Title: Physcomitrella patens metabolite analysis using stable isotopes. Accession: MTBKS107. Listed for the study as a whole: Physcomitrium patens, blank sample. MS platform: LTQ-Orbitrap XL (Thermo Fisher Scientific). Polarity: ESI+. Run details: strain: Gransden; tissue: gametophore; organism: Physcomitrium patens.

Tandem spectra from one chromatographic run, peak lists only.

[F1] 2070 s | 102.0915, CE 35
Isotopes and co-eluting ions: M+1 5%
57.085 100
84.011 469
85.096 999

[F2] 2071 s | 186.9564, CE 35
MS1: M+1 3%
97.114 151
115.050 296
125.008 251
129.062 106
136.051 17
137.950 21
142.899 269
145.921 999
163.869 73
169.137 19

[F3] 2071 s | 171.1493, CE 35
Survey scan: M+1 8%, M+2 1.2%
72.083 134
89.112 999
129.018 26
130.023 41
142.882 24
153.169 43

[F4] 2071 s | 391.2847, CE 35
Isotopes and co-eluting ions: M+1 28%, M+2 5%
147.006 15
149.039 999
167.065 249
195.225 31
257.068 21
259.756 71
262.157 28
278.986 441
298.953 20
327.875 18
341.294 195
342.323 286
350.141 18
355.179 21
356.095 34
359.187 64
360.217 27
363.190 32
367.147 18
368.365 18
372.949 70
373.718 25

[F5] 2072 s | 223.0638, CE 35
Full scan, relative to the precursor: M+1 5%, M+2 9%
183.043 17
205.150 10
207.075 999
208.084 185
209.038 88
210.100 17

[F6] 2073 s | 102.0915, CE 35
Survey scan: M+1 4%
70.077 123
87.894 47
93.069 32
99.021 999

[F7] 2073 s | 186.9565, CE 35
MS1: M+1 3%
97.002 153
115.047 301
125.055 244
129.081 87
138.117 18
140.934 10
143.095 223
145.990 999
159.083 12
169.104 20

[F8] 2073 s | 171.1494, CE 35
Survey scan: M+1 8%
89.126 999
129.142 12
130.096 37
135.105 18
143.094 12
150.094 32
153.170 82
158.842 14

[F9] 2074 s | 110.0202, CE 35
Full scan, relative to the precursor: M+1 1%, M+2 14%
66.033 999
106.015 220
108.126 198

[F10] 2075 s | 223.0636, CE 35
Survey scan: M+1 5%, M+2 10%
183.091 16
205.133 12
207.121 999
208.074 167
209.025 95
210.125 18

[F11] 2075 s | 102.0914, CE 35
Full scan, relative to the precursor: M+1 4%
60.137 522
74.157 44
81.667 999
85.219 14
90.372 319
99.024 11
102.090 16

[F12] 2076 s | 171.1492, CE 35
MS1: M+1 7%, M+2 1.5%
89.102 999
130.137 35
143.099 14
153.154 52
